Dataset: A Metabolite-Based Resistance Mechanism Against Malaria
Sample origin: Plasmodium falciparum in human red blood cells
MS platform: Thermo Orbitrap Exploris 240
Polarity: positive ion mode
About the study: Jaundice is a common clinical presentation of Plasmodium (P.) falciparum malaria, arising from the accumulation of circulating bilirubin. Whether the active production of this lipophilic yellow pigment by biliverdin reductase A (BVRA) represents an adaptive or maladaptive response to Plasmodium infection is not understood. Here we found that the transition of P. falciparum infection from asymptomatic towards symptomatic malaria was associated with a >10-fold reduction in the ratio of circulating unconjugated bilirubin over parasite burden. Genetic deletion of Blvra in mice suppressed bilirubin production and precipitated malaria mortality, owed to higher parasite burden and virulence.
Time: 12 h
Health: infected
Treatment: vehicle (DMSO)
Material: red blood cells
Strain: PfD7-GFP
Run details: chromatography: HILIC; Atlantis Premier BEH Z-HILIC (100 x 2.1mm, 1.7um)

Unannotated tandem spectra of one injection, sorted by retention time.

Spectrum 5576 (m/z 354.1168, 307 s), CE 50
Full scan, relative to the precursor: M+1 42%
#Peak m/z  INTENSITY
64.035  91
76.877  85
349.913  100

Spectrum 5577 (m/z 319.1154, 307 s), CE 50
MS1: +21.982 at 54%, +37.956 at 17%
#Peak m/z  INTENSITY
58.743  60
65.649  59
95.233  100
95.653  70
122.624  66
190.055  78

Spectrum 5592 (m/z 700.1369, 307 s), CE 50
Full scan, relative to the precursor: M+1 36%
#Peak m/z  INTENSITY
133.096  100
255.068  82
458.290  90
537.875  85
628.624  82
672.101  84

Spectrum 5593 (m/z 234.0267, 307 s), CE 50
#Peak m/z  INTENSITY
60.643  84
74.273  97
86.753  92
99.021  95
121.357  86
143.342  96
228.425  100
228.677  89

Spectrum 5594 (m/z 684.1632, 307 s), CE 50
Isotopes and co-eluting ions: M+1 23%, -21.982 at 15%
#Peak m/z  INTENSITY
168.725  72
172.194  78
521.140  100

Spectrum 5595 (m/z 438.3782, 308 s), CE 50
#Peak m/z  INTENSITY
77.380  69
89.060  100
117.300  68

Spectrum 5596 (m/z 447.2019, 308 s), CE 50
#Peak m/z  INTENSITY
65.935  74
117.962  80
143.857  79
172.214  86
202.080  77
226.113  100
304.953  68

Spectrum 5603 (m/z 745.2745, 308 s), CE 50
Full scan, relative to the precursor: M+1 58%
#Peak m/z  INTENSITY
112.883  16
495.148  51
496.154  76
555.173  85
555.266  18
572.937  19
614.182  100

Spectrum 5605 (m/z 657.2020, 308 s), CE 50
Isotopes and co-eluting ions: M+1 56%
#Peak m/z  INTENSITY
95.108  89
279.168  99
306.241  100
375.972  94

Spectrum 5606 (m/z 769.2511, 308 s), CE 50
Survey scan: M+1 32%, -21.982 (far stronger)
#Peak m/z  INTENSITY
182.207  27
521.141  94
594.171  100
612.190  40
638.175  23
656.170  39

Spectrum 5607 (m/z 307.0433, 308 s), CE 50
#Peak m/z  INTENSITY
53.031  81
108.086  89
152.066  100
189.135  100
203.244  80

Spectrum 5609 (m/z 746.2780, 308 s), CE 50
#Peak m/z  INTENSITY
82.978  33
90.873  28
260.856  35
495.304  33
496.146  47
497.164  41
556.173  89
615.188  100

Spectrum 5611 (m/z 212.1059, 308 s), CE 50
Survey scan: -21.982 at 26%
#Peak m/z  INTENSITY
58.065  100
58.408  43
168.069  57

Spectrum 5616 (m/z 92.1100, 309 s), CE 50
#Peak m/z  INTENSITY
42.034  12
44.049  17
46.064  55
47.053  100
92.110  63

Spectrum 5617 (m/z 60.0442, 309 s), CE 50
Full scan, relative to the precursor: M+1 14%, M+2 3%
#Peak m/z  INTENSITY
42.034  2
43.018  36
60.044  100

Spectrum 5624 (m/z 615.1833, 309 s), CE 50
#Peak m/z  INTENSITY
327.364  6
481.128  11
482.134  21
495.147  7
496.151  52
497.157  65
498.149  12
556.173  67
557.165  10
615.183  100

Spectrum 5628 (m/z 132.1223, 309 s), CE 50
#Peak m/z  INTENSITY
44.049  9
86.096  100

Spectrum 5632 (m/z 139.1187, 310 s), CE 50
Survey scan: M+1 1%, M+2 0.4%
#Peak m/z  INTENSITY
46.064  3
47.053  13
92.110  100
139.119  7

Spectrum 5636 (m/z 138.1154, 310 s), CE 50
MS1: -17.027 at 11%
#Peak m/z  INTENSITY
42.024  7
47.053  17
91.107  100
91.113  13
92.110  42
94.870  7

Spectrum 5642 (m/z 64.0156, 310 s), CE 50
#Peak m/z  INTENSITY
54.700  100

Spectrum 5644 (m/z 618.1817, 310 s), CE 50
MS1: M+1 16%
#Peak m/z  INTENSITY
195.013  11
498.144  14
499.151  38
500.150  56
501.145  100
558.164  13
560.165  78

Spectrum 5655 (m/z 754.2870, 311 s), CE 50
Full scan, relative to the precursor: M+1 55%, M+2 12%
#Peak m/z  INTENSITY
497.144  52
498.153  53
557.163  59
616.175  100

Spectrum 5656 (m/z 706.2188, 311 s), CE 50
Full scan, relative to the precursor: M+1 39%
#Peak m/z  INTENSITY
356.116  36
497.141  67
498.149  49
538.202  42
557.163  100
616.180  71

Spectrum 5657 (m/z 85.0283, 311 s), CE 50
#Peak m/z  INTENSITY
59.776  19
85.029  100

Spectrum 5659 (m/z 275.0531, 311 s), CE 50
#Peak m/z  INTENSITY
53.915  78
57.285  87
57.315  80
62.647  95
75.524  93
106.897  100

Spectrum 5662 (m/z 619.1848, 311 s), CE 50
#Peak m/z  INTENSITY
401.047  12
443.419  12
463.058  11
486.136  17
498.144  19
499.148  35
500.147  49
501.149  100
525.975  12
558.164  13
559.162  13
560.163  88

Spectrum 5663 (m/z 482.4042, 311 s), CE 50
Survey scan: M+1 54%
#Peak m/z  INTENSITY
60.089  58
88.871  56
89.060  100
94.866  48
133.087  58
167.142  45

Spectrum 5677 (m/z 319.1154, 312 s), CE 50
#Peak m/z  INTENSITY
191.481  96
238.028  100

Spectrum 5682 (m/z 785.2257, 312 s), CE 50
#Peak m/z  INTENSITY
147.148  92
204.262  99
262.913  94
368.420  100
374.416  99
395.668  97

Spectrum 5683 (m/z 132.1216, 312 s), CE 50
#Peak m/z  INTENSITY
44.049  10
86.096  100

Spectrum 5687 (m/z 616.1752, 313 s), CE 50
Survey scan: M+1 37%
#Peak m/z  INTENSITY
467.094  3
468.102  6
481.110  3
482.118  9
483.126  16
496.134  4
497.141  51
498.149  78
557.162  76
616.175  100

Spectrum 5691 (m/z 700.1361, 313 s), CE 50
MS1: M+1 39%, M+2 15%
#Peak m/z  INTENSITY
113.102  100
124.846  79
194.101  75
679.217  91

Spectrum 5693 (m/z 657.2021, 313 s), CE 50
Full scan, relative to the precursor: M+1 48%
#Peak m/z  INTENSITY
116.132  81
338.122  100
468.032  81
559.197  77
654.227  76

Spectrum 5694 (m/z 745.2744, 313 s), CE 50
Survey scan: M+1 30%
#Peak m/z  INTENSITY
160.054  18
496.153  46
555.169  68
614.179  100
631.181  19

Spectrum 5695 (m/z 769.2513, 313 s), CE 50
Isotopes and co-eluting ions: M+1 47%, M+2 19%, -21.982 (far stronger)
#Peak m/z  INTENSITY
500.856  28
521.142  100
594.169  71
656.168  49

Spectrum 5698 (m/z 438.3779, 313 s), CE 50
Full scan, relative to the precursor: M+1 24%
#Peak m/z  INTENSITY
89.059  100
99.887  54
187.899  61
333.179  60

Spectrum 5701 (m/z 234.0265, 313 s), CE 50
#Peak m/z  INTENSITY
72.119  92
82.511  84
92.086  100
118.700  78
120.419  84
120.433  77
146.072  97
194.791  87

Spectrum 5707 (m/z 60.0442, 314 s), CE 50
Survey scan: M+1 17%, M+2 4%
#Peak m/z  INTENSITY
42.034  1
43.018  37
60.044  100

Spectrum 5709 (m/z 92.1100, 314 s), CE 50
#Peak m/z  INTENSITY
46.064  61
47.053  100
92.110  81

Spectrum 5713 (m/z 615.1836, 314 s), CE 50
#Peak m/z  INTENSITY
147.129  8
150.941  8
221.002  8
232.017  8
307.306  8
481.127  11
482.133  22
496.150  58
497.160  82
498.151  15
556.170  74
557.167  12
615.182  100

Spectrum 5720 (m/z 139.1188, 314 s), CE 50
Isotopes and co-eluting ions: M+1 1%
#Peak m/z  INTENSITY
46.064  4
47.053  11
92.110  100
139.120  8

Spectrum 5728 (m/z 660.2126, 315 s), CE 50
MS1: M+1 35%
#Peak m/z  INTENSITY
166.093  18
197.049  14
403.802  16
497.143  42
498.149  61
557.158  78
616.176  100

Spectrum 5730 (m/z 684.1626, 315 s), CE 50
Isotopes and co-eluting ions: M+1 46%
#Peak m/z  INTENSITY
141.823  35
188.016  36
360.229  35
521.141  100
551.174  34

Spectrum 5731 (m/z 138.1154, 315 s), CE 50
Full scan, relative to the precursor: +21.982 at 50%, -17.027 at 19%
#Peak m/z  INTENSITY
91.107  100
92.110  32
121.143  18

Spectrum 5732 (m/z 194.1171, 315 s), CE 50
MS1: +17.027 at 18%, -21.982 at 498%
#Peak m/z  INTENSITY
83.995  33
115.164  25
135.044  100
194.118  54

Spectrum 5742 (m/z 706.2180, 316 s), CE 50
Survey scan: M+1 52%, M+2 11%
#Peak m/z  INTENSITY
203.811  22
406.965  21
524.436  26
557.162  57
616.183  100

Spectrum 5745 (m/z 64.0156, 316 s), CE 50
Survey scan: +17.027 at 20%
#Peak m/z  INTENSITY
47.859  69
57.380  100

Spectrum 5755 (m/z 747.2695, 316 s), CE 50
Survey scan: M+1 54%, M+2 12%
#Peak m/z  INTENSITY
228.930  3
468.103  5
482.119  4
483.124  13
497.142  38
498.150  54
557.162  72
616.176  100

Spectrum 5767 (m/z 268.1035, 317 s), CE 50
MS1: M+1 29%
#Peak m/z  INTENSITY
53.207  12
61.133  13
94.758  14
136.061  100
229.150  15

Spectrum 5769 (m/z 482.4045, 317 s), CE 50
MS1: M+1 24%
#Peak m/z  INTENSITY
57.936  77
59.965  79
67.927  81
89.060  100
127.855  83
131.980  78
133.087  81
232.064  83

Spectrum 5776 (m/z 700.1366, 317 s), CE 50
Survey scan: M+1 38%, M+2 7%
#Peak m/z  INTENSITY
73.629  89
94.426  84
131.305  80
136.727  100
176.840  73
239.866  79
240.054  76

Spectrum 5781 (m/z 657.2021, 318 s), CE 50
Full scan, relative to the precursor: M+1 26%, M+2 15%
#Peak m/z  INTENSITY
79.878  94
93.998  100
270.322  91
434.785  89

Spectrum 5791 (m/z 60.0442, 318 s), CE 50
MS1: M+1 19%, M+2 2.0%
#Peak m/z  INTENSITY
42.034  1
43.018  36
60.044  100

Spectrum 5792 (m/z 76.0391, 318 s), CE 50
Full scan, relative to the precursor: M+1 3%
#Peak m/z  INTENSITY
76.039  100

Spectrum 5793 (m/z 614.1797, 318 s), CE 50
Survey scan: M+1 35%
#Peak m/z  INTENSITY
99.956  5
126.122  6
312.720  6
320.271  5
466.109  5
480.125  10
481.132  14
495.147  39
496.154  97
496.241  7
555.167  95
614.181  100

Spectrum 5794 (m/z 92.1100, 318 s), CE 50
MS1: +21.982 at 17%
#Peak m/z  INTENSITY
44.049  23
47.053  69
74.087  32
92.110  100

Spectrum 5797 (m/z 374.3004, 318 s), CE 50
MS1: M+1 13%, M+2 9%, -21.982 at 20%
#Peak m/z  INTENSITY
61.227  91
83.969  87
300.341  100

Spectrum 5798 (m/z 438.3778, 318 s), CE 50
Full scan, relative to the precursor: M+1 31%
#Peak m/z  INTENSITY
58.415  87
68.324  80
81.449  84
89.060  100
95.271  75
107.707  98
121.651  81

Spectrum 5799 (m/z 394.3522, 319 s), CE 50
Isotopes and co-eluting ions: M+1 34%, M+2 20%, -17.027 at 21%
#Peak m/z  INTENSITY
51.527  82
94.347  74
107.840  82
112.315  73
116.920  81
126.646  83
144.438  100
394.349  85

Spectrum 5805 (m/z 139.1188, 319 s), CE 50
#Peak m/z  INTENSITY
47.053  10
74.087  11
92.110  100
139.122  11

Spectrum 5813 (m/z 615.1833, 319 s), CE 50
#Peak m/z  INTENSITY
82.999  12
195.153  12
482.134  23
496.146  67
497.155  77
556.168  86
557.168  21
615.182  100

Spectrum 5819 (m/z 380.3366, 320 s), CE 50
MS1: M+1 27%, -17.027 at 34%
#Peak m/z  INTENSITY
60.695  77
62.163  90
85.539  77
111.895  100
166.551  82
184.872  73

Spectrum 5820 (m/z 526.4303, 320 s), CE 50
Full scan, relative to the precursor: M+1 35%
#Peak m/z  INTENSITY
65.029  100
79.883  85
122.862  89
207.802  88

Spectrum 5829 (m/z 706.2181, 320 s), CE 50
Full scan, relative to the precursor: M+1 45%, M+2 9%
#Peak m/z  INTENSITY
94.100  27
224.961  30
260.093  29
314.873  25
458.104  29
497.142  34
498.151  47
557.163  72
616.172  100

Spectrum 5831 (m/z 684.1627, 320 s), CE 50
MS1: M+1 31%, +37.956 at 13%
#Peak m/z  INTENSITY
73.012  70
157.846  77
521.138  100
594.168  75

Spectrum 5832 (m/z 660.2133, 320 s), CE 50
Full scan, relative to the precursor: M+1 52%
#Peak m/z  INTENSITY
175.052  16
449.844  16
483.127  20
497.146  19
498.153  70
557.162  86
584.324  21
616.171  100

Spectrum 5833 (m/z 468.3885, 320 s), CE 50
#Peak m/z  INTENSITY
58.523  100
81.657  82
217.806  92
281.526  86

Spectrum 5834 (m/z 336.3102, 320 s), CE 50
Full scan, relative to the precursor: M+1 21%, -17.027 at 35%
#Peak m/z  INTENSITY
51.570  97
51.666  94
74.208  93
119.667  96
134.811  90
141.447  90
210.799  100
220.007  93

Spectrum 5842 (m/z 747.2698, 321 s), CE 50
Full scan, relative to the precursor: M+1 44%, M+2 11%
#Peak m/z  INTENSITY
451.037  3
468.102  4
482.119  5
483.127  10
497.142  32
498.149  59
557.163  88
616.176  100

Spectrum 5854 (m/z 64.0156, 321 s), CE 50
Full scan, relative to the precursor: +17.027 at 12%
#Peak m/z  INTENSITY
40.786  81
45.113  64
45.501  63
45.710  64
46.052  70
47.536  70
48.772  72
48.842  64
49.394  64
49.822  67
51.403  69
54.934  70
55.905  67
56.114  72
58.435  68
59.259  100
59.429  67
60.838  75

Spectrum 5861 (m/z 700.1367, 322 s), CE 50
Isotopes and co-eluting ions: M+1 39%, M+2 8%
#Peak m/z  INTENSITY
74.572  100
96.358  81
157.524  74
159.271  75
161.150  74
191.556  80
527.519  82

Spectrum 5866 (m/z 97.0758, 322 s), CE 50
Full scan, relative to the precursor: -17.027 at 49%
#Peak m/z  INTENSITY
50.271  11
97.076  100

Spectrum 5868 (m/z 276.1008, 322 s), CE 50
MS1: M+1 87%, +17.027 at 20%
#Peak m/z  INTENSITY
77.718  79
122.459  78
124.115  94
200.085  100

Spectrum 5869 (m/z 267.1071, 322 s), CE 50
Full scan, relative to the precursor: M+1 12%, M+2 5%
#Peak m/z  INTENSITY
70.094  16
121.148  16
123.076  18
136.061  100
167.033  15
223.791  18
